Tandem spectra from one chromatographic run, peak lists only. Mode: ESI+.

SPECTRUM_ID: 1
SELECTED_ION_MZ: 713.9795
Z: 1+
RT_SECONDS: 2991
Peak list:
354.764=17.5
355.779=8.3
382.433=22.5
382.861=32.5
397.666=14.6
398.060=8.9
424.873=56.2
425.245=13.9
438.739=12.6
439.743=35.6
440.092=15.3
465.873=7.4
466.757=41.0
467.060=17.5
470.801=18.8
481.729=54.6
485.476=8.2
491.689=9.5
493.051=7.4
493.784=10.2
508.972=100.0
512.835=17.8
513.380=8.1
519.785=12.8
534.765=7.4
535.943=10.9
540.839=12.7
541.164=13.3
547.922=14.6
551.834=8.2
561.831=10.4
562.869=23.7
563.185=21.2
576.989=54.2
589.901=28.4
603.951=45.2

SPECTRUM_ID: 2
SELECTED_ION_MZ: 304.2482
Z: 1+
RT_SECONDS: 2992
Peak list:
54.920=8.4
69.026=38.8
88.058=7.6
97.035=3.7
111.073=100.0
113.040=15.4
143.029=3.9
199.212=7.0
215.165=6.5
286.279=4.0

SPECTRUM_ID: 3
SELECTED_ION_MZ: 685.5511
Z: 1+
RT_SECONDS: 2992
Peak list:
69.100=4.2
72.973=11.5
97.109=4.3
102.140=3.0
109.123=3.5
127.065=3.0
149.042=4.2
155.066=3.9
167.064=5.7
222.149=4.1
224.818=4.5
225.202=17.3
239.146=12.0
255.001=5.5
272.207=6.9
284.954=6.4
298.876=4.7
300.124=7.1
340.922=3.3
342.227=7.3
342.886=5.9
355.083=14.8
356.003=6.7
358.919=21.4
359.311=12.8
360.096=40.7
412.681=3.3
428.985=8.4
429.367=4.0
430.108=23.5
475.987=6.1
565.543=3.2
567.784=7.0
570.606=100.0
587.872=3.4
646.147=8.2

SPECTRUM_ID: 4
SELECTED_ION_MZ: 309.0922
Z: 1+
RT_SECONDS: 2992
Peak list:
57.020=14.2
58.940=100.0
81.038=3.5
95.018=4.3
117.087=8.9
123.024=27.7
164.952=3.1
212.822=4.4
263.043=4.8

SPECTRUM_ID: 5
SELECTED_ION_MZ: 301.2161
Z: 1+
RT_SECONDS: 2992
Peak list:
54.967=25.8
56.970=30.7
80.963=15.4
83.100=16.6
85.114=28.6
86.920=33.8
94.931=41.6
97.123=35.8
98.973=23.7
102.110=26.1
105.016=32.9
107.102=15.5
109.135=44.5
111.106=20.7
113.017=35.3
133.048=58.3
134.966=18.5
143.067=20.5
160.993=21.9
173.089=27.6
177.018=20.6
177.907=16.3
184.933=31.9
187.107=28.9
197.038=17.8
199.139=17.9
213.000=20.4
240.921=29.2
242.036=41.3
243.052=31.0
245.105=24.4
255.019=100.0
256.732=17.0
283.000=40.2
284.088=22.2
285.033=32.1

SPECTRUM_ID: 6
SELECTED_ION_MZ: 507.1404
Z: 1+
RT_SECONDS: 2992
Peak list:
88.001=29.1
89.043=6.2
102.020=18.7
123.081=100.0
123.915=24.6
126.086=5.2
162.847=4.3
174.842=3.7
202.127=5.5
216.110=3.7
347.155=5.3
352.912=4.7
353.431=19.2
353.804=33.6
367.659=10.3
382.081=69.0
384.724=4.0
395.773=17.2
402.081=4.7
409.680=4.7
412.114=6.9
420.091=3.7
421.983=8.3
423.376=11.9
423.952=14.6
428.013=3.8
434.205=9.3
438.041=11.3
462.394=6.5
465.761=7.3
466.313=17.1
472.241=6.3
472.919=4.6
479.328=4.9
490.259=18.3
491.330=3.8

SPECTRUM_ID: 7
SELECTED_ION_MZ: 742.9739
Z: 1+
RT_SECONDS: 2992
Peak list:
184.026=15.5
382.773=4.9
383.772=24.7
398.902=12.2
399.776=7.4
411.809=51.7
412.699=5.1
425.932=12.8
426.700=26.9
427.116=8.3
440.364=8.0
440.899=5.6
452.789=9.6
453.663=40.9
454.199=7.4
468.054=6.7
468.970=14.2
469.522=6.0
482.908=9.2
483.267=5.7
495.887=67.2
509.820=7.5
510.819=70.1
513.704=5.3
514.004=6.2
524.766=11.0
525.202=9.1
527.517=5.5
536.760=15.6
537.904=100.0
563.810=5.5
577.747=10.7
578.263=6.9
618.898=8.1
619.868=85.1
620.387=22.6

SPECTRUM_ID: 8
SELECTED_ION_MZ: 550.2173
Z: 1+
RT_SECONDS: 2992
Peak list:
221.121=3.5
222.036=6.6
223.140=3.8
226.004=4.0
227.022=4.8
239.040=6.1
240.088=8.2
241.193=6.5
297.082=3.8
356.808=25.3
372.019=3.2
383.710=3.8
384.798=100.0
426.765=68.9
468.808=23.1
469.175=12.4
510.970=16.7

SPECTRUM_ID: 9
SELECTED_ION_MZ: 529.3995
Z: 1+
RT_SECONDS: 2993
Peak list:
60.024=10.3
85.072=6.5
86.078=8.9
88.071=7.4
102.875=5.0
104.039=76.2
109.099=5.0
111.043=5.2
143.083=4.1
184.022=100.0
257.904=8.4
284.866=5.4
366.696=6.3
383.320=3.9
384.997=3.7
411.017=4.5
487.106=3.7
510.980=3.5
511.405=24.3
515.760=3.4

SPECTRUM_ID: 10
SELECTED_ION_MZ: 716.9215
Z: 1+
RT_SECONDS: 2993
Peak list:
355.659=12.2
357.904=13.0
383.740=13.8
385.199=13.1
385.963=29.7
399.773=29.6
400.823=24.4
426.977=14.8
427.704=76.1
441.673=13.0
442.056=26.0
443.080=17.6
468.799=15.1
469.537=13.6
469.899=74.1
483.874=18.9
484.875=34.1
496.958=17.6
508.905=13.5
511.041=22.4
511.849=100.0
512.493=12.8
515.740=61.0
522.849=26.6
537.828=13.4
542.944=14.6
543.796=46.6
550.604=14.9
551.931=17.7
565.007=27.0
565.411=14.5
565.930=19.1
579.697=17.8
580.030=45.2
593.137=19.7
607.036=76.7

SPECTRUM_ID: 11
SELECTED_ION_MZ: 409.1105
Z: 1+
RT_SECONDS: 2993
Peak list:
54.913=3.7
69.085=3.8
100.956=3.8
120.954=4.7
123.027=4.1
229.045=100.0
230.883=3.2
271.003=59.1
289.044=4.2
349.230=4.2
353.046=4.7

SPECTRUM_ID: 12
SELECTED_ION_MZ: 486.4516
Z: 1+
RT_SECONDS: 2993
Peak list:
59.006=16.1
59.903=100.0
73.049=5.5
85.008=9.4
88.095=65.6
103.085=35.7
113.006=7.2
132.102=5.8
169.092=7.2
181.034=5.7
229.227=5.2
281.969=8.3
299.937=5.3
303.851=5.9
326.806=7.1
338.243=5.3
344.331=12.0
347.291=6.5
351.937=6.7
357.432=9.5
357.777=22.2
358.353=16.8
358.914=15.0
371.792=7.5
374.376=7.4
386.800=9.3
387.261=6.8
398.758=5.8
399.159=5.4
402.143=7.0
402.675=27.7
403.067=19.2
411.212=6.5
413.722=5.9
444.497=12.5
476.676=17.9

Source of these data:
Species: Homo sapiens
Acquired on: Orbitrap Eclipse
Preparation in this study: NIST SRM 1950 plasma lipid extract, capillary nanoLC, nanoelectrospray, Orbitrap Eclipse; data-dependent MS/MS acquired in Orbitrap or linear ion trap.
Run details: material: plasma (NIST SRM 1950 reference material); method: MS/MS in quadrupole linear ion trap
Data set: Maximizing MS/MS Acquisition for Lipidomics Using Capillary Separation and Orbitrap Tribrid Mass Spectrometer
